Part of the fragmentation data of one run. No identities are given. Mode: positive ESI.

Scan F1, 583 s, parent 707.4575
184.0706 / 999
185.0741 / 74
309.2823 / 32
528.4681 / 58
653.4597 / 31
705.4328 / 31
705.4738 / 35
707.4616 / 515

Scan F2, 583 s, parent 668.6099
283.2599 / 999
284.2633 / 215
311.2910 / 991
312.2945 / 235
333.2018 / 47
668.6107 / 436

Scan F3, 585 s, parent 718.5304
95.0846 / 43
184.0724 / 408
239.2369 / 51
265.2510 / 97
308.2966 / 53
577.5129 / 999
578.5175 / 402
579.5259 / 157
647.4821 / 100
692.7914 / 55
693.1267 / 45
715.4994 / 59
716.5049 / 57
716.7949 / 261

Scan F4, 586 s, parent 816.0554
86.0967 / 53
146.9797 / 117
184.0716 / 936
185.0744 / 90
207.9949 / 40
755.4920 / 97
756.4889 / 65
761.4692 / 41
780.5482 / 55
812.5102 / 79
812.5903 / 47
813.5147 / 98
813.5905 / 43
816.0541 / 999

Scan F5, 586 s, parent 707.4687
184.0704 / 999
652.4528 / 46
704.4863 / 36
707.4641 / 657

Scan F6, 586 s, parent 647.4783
313.2586 / 10
335.2162 / 82
336.2183 / 13
391.2431 / 35
392.2431 / 12
508.3689 / 9
533.3860 / 14
547.3924 / 16
644.0898 / 57
644.4276 / 100
644.7607 / 60
645.1000 / 14
645.4481 / 16
647.4792 / 999

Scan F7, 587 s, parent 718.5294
184.0710 / 314
226.9497 / 44
239.2337 / 90
265.2551 / 44
308.2919 / 55
577.5143 / 999
578.5187 / 411
579.5255 / 85
647.4734 / 64
692.7939 / 54
693.1236 / 51
693.4582 / 48
715.5125 / 64
716.7973 / 312

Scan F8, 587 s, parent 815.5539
124.9984 / 35
146.9806 / 117
184.0718 / 754
185.0765 / 64
207.9958 / 40
627.5294 / 40
637.4761 / 40
755.4910 / 77
756.4893 / 43
812.5096 / 105
812.6016 / 39
813.5121 / 80
813.5911 / 35
815.5522 / 999

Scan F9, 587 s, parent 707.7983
184.0720 / 886
528.4733 / 55
652.4651 / 56
705.4764 / 64
707.7976 / 999

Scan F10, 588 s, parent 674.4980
283.2635 / 31
284.2610 / 21
285.2662 / 37
312.2894 / 25
313.2949 / 44
335.2167 / 219
336.2216 / 39
339.2830 / 41
391.2409 / 110
533.3724 / 20
671.4742 / 92
671.6319 / 24
672.4825 / 53
674.4971 / 999

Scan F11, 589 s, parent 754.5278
146.9804 / 105
184.0719 / 999
185.0742 / 30
697.4705 / 41
754.5306 / 30

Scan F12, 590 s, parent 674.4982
284.2659 / 38
285.2639 / 18
312.2966 / 32
313.3044 / 19
335.2148 / 273
336.2204 / 80
339.2850 / 32
391.2411 / 99
392.2437 / 33
671.4771 / 57
671.6218 / 29
672.4763 / 44
672.7722 / 30
674.4987 / 999

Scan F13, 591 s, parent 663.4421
283.2603 / 999
311.2922 / 909
312.2974 / 51
489.3474 / 34
660.4158 / 57
661.4553 / 132
663.4383 / 559

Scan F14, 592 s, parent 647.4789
313.2726 / 27
333.2007 / 51
335.2161 / 63
389.2249 / 39
391.2390 / 46
645.4631 / 884
647.4777 / 999

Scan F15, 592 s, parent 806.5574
86.0959 / 118
146.9804 / 999
184.0720 / 731
601.5117 / 182
603.5257 / 148
623.4946 / 447
624.4995 / 195
625.5108 / 323
626.5148 / 126
747.4868 / 450
748.4897 / 241
749.4996 / 286
750.4999 / 109
806.5586 / 754

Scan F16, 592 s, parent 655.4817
283.2616 / 117
284.2596 / 21
301.2194 / 20
311.2891 / 92
312.2928 / 27
319.2221 / 35
370.3279 / 32
375.2470 / 32
398.3582 / 40
653.4221 / 107
653.6685 / 73
653.7570 / 58
653.9204 / 60
655.4858 / 999

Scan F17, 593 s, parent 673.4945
283.2589 / 72
284.2624 / 55
285.2650 / 26
311.2924 / 51
312.2958 / 67
313.2948 / 21
333.2033 / 19
335.2168 / 115
339.2854 / 18
391.2398 / 59
533.3741 / 17
670.6199 / 51
671.4786 / 195
673.4940 / 999

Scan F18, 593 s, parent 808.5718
86.0957 / 111
146.9808 / 999
184.0718 / 603
601.5131 / 153
623.4946 / 383
624.4963 / 158
625.5070 / 258
626.5117 / 106
747.4847 / 390
748.4904 / 177
749.5008 / 281
750.5057 / 120
806.5575 / 608
808.5733 / 518

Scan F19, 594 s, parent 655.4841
255.2287 / 29
283.2606 / 150
311.2910 / 134
312.2928 / 32
319.2251 / 105
325.2692 / 28
359.2588 / 34
375.2426 / 27
398.3607 / 45
653.4268 / 64
653.6690 / 87
653.7559 / 51
653.9200 / 49
655.4828 / 999

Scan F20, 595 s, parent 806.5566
86.0954 / 97
146.9807 / 999
184.0717 / 702
601.5110 / 173
603.5256 / 112
623.4948 / 352
624.5009 / 170
625.5072 / 322
626.5156 / 74
747.4837 / 408
748.4897 / 194
749.5010 / 336
750.5063 / 144
806.5594 / 629

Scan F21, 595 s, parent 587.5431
216.9213 / 17
585.3906 / 259
585.4534 / 29
585.7253 / 220
587.5417 / 999

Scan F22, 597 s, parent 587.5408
216.9221 / 25
585.3859 / 300
585.4532 / 29
585.7257 / 250
587.5417 / 999

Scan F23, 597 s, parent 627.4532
158.9641 / 76
216.9194 / 37
226.9499 / 87
283.2625 / 47
317.2060 / 85
373.2331 / 60
560.0175 / 34
624.0272 / 249
624.4043 / 62
624.7393 / 34
625.0312 / 71
625.0700 / 49
627.4555 / 999

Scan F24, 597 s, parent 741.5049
120.9661 / 208
164.0068 / 413
184.0719 / 490
265.2512 / 105
577.5195 / 198
599.4987 / 275
603.5289 / 999
604.5273 / 286
605.5430 / 152
671.4784 / 143
672.4932 / 98
683.4862 / 162
697.4630 / 152
739.5031 / 179

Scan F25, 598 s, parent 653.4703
283.2623 / 45
311.2900 / 48
312.2939 / 22
317.2057 / 90
318.2079 / 39
370.3213 / 13
373.2305 / 36
634.4279 / 20
634.7744 / 15
649.7690 / 26
650.1000 / 38
651.0807 / 19
651.4324 / 14
653.4693 / 999

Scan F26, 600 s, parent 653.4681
226.9527 / 8
283.2646 / 28
297.2414 / 9
311.2914 / 32
317.2059 / 161
318.2069 / 30
337.2719 / 15
370.3282 / 13
373.2307 / 63
374.2410 / 9
634.4320 / 7
649.7571 / 14
650.4238 / 14
653.4676 / 999

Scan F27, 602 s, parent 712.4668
535.2839 / 74
573.4821 / 54
647.4092 / 67
653.4572 / 52
709.7786 / 56
712.4687 / 999

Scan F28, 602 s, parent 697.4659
146.9803 / 116
158.9628 / 53
184.0731 / 57
226.9482 / 135
264.2607 / 58
309.2753 / 212
311.2921 / 333
620.5205 / 84
694.6276 / 139
695.0984 / 70
695.4295 / 97
695.5001 / 56
695.6245 / 103
697.4637 / 999

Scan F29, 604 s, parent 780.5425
86.0958 / 125
146.9804 / 953
164.9907 / 75
184.0719 / 999
575.4980 / 206
577.5107 / 105
597.4795 / 330
598.4821 / 124
599.4929 / 192
600.4948 / 79
721.4705 / 331
722.4740 / 143
723.4836 / 260
780.5449 / 542

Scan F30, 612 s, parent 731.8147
184.0717 / 999
185.0724 / 54
226.9497 / 77
729.4918 / 72
731.8151 / 325

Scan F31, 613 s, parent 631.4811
158.9637 / 140
226.9486 / 158
319.2211 / 100
375.2450 / 92
628.0943 / 33
628.4210 / 77
628.7692 / 67
629.0822 / 44
629.4139 / 89
629.4697 / 331
631.4831 / 999

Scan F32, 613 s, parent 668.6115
226.9484 / 38
283.2606 / 999
284.2646 / 220
311.2917 / 969
312.2939 / 215
668.6114 / 496

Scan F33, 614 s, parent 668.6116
158.9646 / 30
226.9505 / 43
283.2614 / 999
284.2647 / 197
311.2922 / 948
312.2950 / 188
668.6131 / 398

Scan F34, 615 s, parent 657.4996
283.2628 / 201
311.2906 / 187
312.2973 / 61
319.2210 / 131
370.3253 / 71
398.3575 / 77
653.7678 / 221
654.1039 / 521
654.4348 / 316
654.5944 / 126
654.7667 / 77
655.4863 / 612
655.5983 / 73
657.4966 / 999

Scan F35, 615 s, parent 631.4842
90.9744 / 64
158.9615 / 131
226.9476 / 223
301.2083 / 54
319.2204 / 93
375.2460 / 59
589.4341 / 65
628.0874 / 104
628.4323 / 110
628.7418 / 88
629.0880 / 78
629.4715 / 512
631.4849 / 999

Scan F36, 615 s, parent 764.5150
120.9642 / 79
164.0081 / 114
184.0716 / 999
185.0767 / 171
226.9496 / 111
623.4966 / 766
624.5011 / 355
625.5048 / 90
723.4849 / 57
760.8286 / 64
761.1713 / 155
761.5015 / 199
761.5755 / 77
762.8178 / 60

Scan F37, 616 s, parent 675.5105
184.0723 / 50
200.9472 / 32
265.9590 / 70
335.2174 / 85
391.2418 / 68
653.4326 / 58
653.7686 / 69
654.1067 / 88
672.4865 / 52
673.4379 / 29
673.4877 / 64
675.5092 / 999

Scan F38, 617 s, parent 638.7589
129.9839 / 71
158.9645 / 148
226.9545 / 111
283.2622 / 175
311.2912 / 105
635.3959 / 73
638.7581 / 999

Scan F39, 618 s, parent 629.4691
90.9763 / 22
158.9621 / 33
218.9179 / 25
226.9492 / 24
269.2484 / 20
283.2577 / 18
284.2613 / 21
313.2773 / 19
317.2072 / 79
318.2115 / 16
373.2314 / 45
375.2468 / 21
559.4774 / 17
629.4670 / 999

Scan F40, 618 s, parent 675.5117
129.9893 / 35
200.9519 / 31
226.9516 / 45
265.9583 / 29
335.2148 / 32
391.2402 / 90
653.4313 / 65
653.7715 / 71
654.1053 / 59
672.1874 / 38
672.4481 / 60
673.4365 / 49
673.4927 / 133
675.5072 / 999

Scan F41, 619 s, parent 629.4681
90.9766 / 18
216.9230 / 14
226.9491 / 36
255.2304 / 18
283.2589 / 13
313.2701 / 32
317.2063 / 142
318.2054 / 27
373.2310 / 80
374.2336 / 25
558.4761 / 22
559.4876 / 15
626.5635 / 16
629.4694 / 999

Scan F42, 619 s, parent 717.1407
158.9606 / 51
184.0714 / 195
243.9384 / 46
283.2611 / 85
573.4773 / 47
577.5100 / 221
578.5095 / 83
714.5236 / 45
715.5029 / 106
717.1417 / 999

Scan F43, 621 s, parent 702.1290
158.9613 / 205
184.0713 / 125
226.9495 / 363
359.2142 / 89
362.9326 / 57
415.2488 / 54
698.4818 / 233
698.9843 / 469
699.4138 / 324
699.5023 / 588
699.9888 / 106
700.4154 / 185
700.5109 / 334
702.1298 / 999

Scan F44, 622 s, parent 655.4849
158.9645 / 28
216.9197 / 29
283.2588 / 71
311.2893 / 74
317.2037 / 158
318.2082 / 27
319.2196 / 16
339.2838 / 30
370.3264 / 15
373.2320 / 103
374.2301 / 18
653.4321 / 53
653.7664 / 33
655.4842 / 999

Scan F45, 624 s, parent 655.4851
158.9607 / 14
216.9206 / 19
226.9480 / 22
283.2616 / 53
311.2890 / 46
317.2068 / 169
318.2123 / 29
319.2209 / 17
339.2866 / 34
370.3257 / 17
373.2295 / 71
398.3609 / 23
653.7758 / 29
655.4849 / 999

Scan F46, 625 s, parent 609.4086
90.9791 / 43
129.9846 / 46
158.9662 / 33
216.9231 / 43
226.9519 / 46
609.4072 / 999

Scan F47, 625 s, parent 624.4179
477.9849 / 41
540.0002 / 106
622.0222 / 999
624.4178 / 50

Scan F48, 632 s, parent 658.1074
158.9657 / 57
216.9224 / 95
226.9525 / 92
283.2597 / 121
311.2933 / 160
317.2063 / 56
319.2237 / 76
654.6064 / 57
655.4891 / 274
655.6041 / 68
656.4904 / 208
658.1064 / 999

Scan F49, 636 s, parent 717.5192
158.9632 / 38
226.9494 / 91
335.2206 / 108
336.2155 / 37
383.3130 / 35
397.2714 / 40
461.2823 / 94
629.4618 / 61
715.5012 / 88
717.5211 / 999

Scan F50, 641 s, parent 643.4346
90.9771 / 90
216.9199 / 68
226.9510 / 194
640.5804 / 67
641.9216 / 80
643.4302 / 999

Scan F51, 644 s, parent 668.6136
90.9755 / 35
158.9641 / 136
226.9497 / 217
265.9583 / 36
283.2605 / 999
284.2656 / 225
311.2924 / 975
312.2950 / 240
668.6158 / 467

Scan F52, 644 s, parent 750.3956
216.9194 / 32
226.9505 / 70
361.2672 / 46
709.3747 / 999
710.3778 / 468
711.3766 / 467
712.3763 / 199
713.3823 / 33

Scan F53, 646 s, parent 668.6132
90.9760 / 42
158.9635 / 155
226.9483 / 201
283.2614 / 999
284.2625 / 197
311.2927 / 973
312.2950 / 178
313.3009 / 31
668.6157 / 405

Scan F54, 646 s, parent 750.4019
226.9506 / 30
361.2721 / 35
709.3739 / 999
710.3785 / 425
711.3737 / 534
712.3784 / 231
713.3723 / 41

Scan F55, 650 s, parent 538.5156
129.9866 / 54
252.2677 / 114
264.2669 / 999
265.2705 / 190
265.9598 / 39
282.2781 / 165
283.2773 / 38

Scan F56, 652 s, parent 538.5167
129.9857 / 58
158.9626 / 32
252.2662 / 108
264.2669 / 999
265.2699 / 229
282.2772 / 199
520.5084 / 42

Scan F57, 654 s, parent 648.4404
90.9756 / 88
226.9520 / 103
441.2851 / 65
648.4412 / 999

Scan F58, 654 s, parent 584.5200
90.9778 / 99
158.9628 / 104
199.1674 / 285
216.9195 / 56
226.9497 / 182
227.2000 / 218
243.9400 / 58
255.2304 / 999
256.2339 / 229
283.2609 / 312
284.2667 / 79
311.2933 / 200
312.2882 / 62
584.5212 / 385

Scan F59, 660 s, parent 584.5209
90.9748 / 31
158.9645 / 105
199.1475 / 50
199.1678 / 229
226.9482 / 97
227.1996 / 232
228.2032 / 60
255.2310 / 999
256.2329 / 188
283.2624 / 236
284.2627 / 44
311.2932 / 241
312.2988 / 73
584.5216 / 216

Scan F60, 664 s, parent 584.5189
129.9882 / 34
158.9631 / 64
199.1690 / 201
200.1675 / 31
226.9515 / 61
227.1999 / 208
228.2061 / 37
243.9405 / 33
255.2309 / 999
256.2339 / 118
283.2616 / 181
311.2921 / 314
312.2931 / 55
584.5220 / 281

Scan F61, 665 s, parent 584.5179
158.9619 / 118
199.1695 / 312
200.1719 / 60
226.9536 / 93
227.1996 / 154
243.9432 / 47
255.2309 / 999
256.2386 / 156
283.2612 / 283
284.2628 / 36
311.2942 / 267
312.2970 / 104
584.5171 / 282

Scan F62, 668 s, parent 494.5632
85.0976 / 10
90.9767 / 73
129.9870 / 16
158.9638 / 105
226.9512 / 39
242.2832 / 21
270.3123 / 26
492.5508 / 24
494.5626 / 999

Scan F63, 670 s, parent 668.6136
90.9753 / 82
129.9878 / 63
158.9649 / 193
216.9175 / 33
226.9491 / 438
265.9633 / 60
283.2100 / 37
283.2616 / 992
284.2650 / 186
311.2924 / 999
312.2967 / 216
622.0224 / 39
668.6141 / 292

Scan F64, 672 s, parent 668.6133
90.9777 / 119
158.9645 / 353
197.9738 / 44
226.9507 / 752
265.9632 / 85
283.2613 / 999
284.2650 / 314
311.2939 / 944
312.2968 / 301
362.9262 / 99
622.0183 / 51
666.7836 / 57
667.1122 / 83
668.6150 / 702

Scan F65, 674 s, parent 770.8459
90.9766 / 31
129.9893 / 37
158.9639 / 246
164.0073 / 33
184.0705 / 66
226.9499 / 999
265.9628 / 66
294.9363 / 61
362.9237 / 192
430.9120 / 98
626.5194 / 36
627.5292 / 30
727.4672 / 36

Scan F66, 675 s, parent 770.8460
90.9767 / 42
129.9862 / 60
158.9635 / 148
164.0097 / 51
184.0735 / 61
216.9207 / 32
226.9500 / 999
227.9532 / 33
265.9624 / 153
362.9242 / 211
430.9106 / 101
498.8967 / 37
745.4981 / 45
745.8382 / 32

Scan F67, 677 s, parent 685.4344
158.9643 / 10
216.9196 / 12
226.9502 / 12
283.2653 / 16
297.2801 / 18
311.2913 / 32
667.4553 / 15
682.1237 / 30
682.4590 / 64
682.6078 / 15
682.7906 / 20
683.1201 / 21
683.6285 / 11
685.4323 / 999

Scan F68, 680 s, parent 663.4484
226.9497 / 64
383.1412 / 68
439.2021 / 255
440.2046 / 82
495.1868 / 45
495.2642 / 999
496.2646 / 267
497.2742 / 51
551.3257 / 762
552.3287 / 246
553.3274 / 43
607.3885 / 382
608.3902 / 197
663.4509 / 222

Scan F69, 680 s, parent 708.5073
129.9861 / 64
439.2019 / 75
495.2616 / 698
496.2685 / 175
551.3267 / 861
552.3303 / 310
553.3385 / 76
607.3846 / 999
608.3907 / 491
609.3889 / 85
663.4521 / 838
664.4533 / 395
665.4574 / 80
705.4949 / 68

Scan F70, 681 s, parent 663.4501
158.9642 / 57
383.1388 / 68
439.2015 / 379
440.2017 / 98
495.2645 / 999
496.2674 / 304
497.2692 / 78
551.3273 / 769
552.3280 / 313
553.3322 / 42
607.3885 / 428
608.3918 / 218
609.3984 / 38
663.4486 / 196

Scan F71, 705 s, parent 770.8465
90.9764 / 46
158.9637 / 178
226.9511 / 999
265.9638 / 52
294.9372 / 89
362.9250 / 230
430.9114 / 142

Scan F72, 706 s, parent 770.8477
158.9647 / 224
226.9512 / 999
265.9611 / 109
294.9400 / 106
362.9255 / 217
363.9305 / 34
430.9106 / 159

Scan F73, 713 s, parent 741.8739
90.9765 / 101
129.9870 / 309
158.9645 / 217
197.9769 / 94
226.9513 / 999
227.9545 / 54
265.9613 / 860
267.9667 / 57
304.9681 / 71
362.9178 / 68
401.9366 / 66
430.9070 / 59
599.5065 / 85
721.1600 / 80

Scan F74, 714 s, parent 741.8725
90.9786 / 54
129.9868 / 172
158.9643 / 217
197.9761 / 147
200.9527 / 65
226.9514 / 759
265.9640 / 999
336.9290 / 57
362.9261 / 99
401.9431 / 128
469.9176 / 68
599.4962 / 53

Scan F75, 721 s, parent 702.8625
90.9774 / 65
158.9647 / 235
226.9518 / 999
227.9547 / 43
294.9410 / 80
362.9273 / 190
430.9156 / 62

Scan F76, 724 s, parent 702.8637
90.9754 / 36
158.9639 / 250
184.0756 / 68
226.9520 / 999
227.9565 / 49
294.9430 / 63
339.2910 / 88
362.9254 / 157
430.9151 / 41

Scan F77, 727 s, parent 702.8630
90.9762 / 112
158.9641 / 346
184.0726 / 103
226.9514 / 999
227.9539 / 50
294.9399 / 55
339.2926 / 177
362.9290 / 127
364.2614 / 31
430.9135 / 78
561.5317 / 37

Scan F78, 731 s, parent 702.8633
90.9774 / 51
158.9648 / 207
184.0731 / 35
226.9518 / 999
227.9550 / 42
294.9384 / 66
362.9270 / 168
430.9137 / 79

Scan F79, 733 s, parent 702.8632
90.9770 / 80
158.9646 / 263
184.0741 / 63
226.9517 / 999
227.9547 / 39
294.9381 / 62
362.9289 / 131
430.9123 / 58

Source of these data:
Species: Mus musculus
Mass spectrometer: impact
Study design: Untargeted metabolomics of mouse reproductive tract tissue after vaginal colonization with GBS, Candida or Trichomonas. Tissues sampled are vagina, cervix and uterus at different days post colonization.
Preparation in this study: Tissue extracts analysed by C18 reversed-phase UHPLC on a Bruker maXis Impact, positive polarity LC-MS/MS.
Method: C18 RP-UHPLC positive maXis Impact
Treatment: Trichomonas colonization
Material: uterus
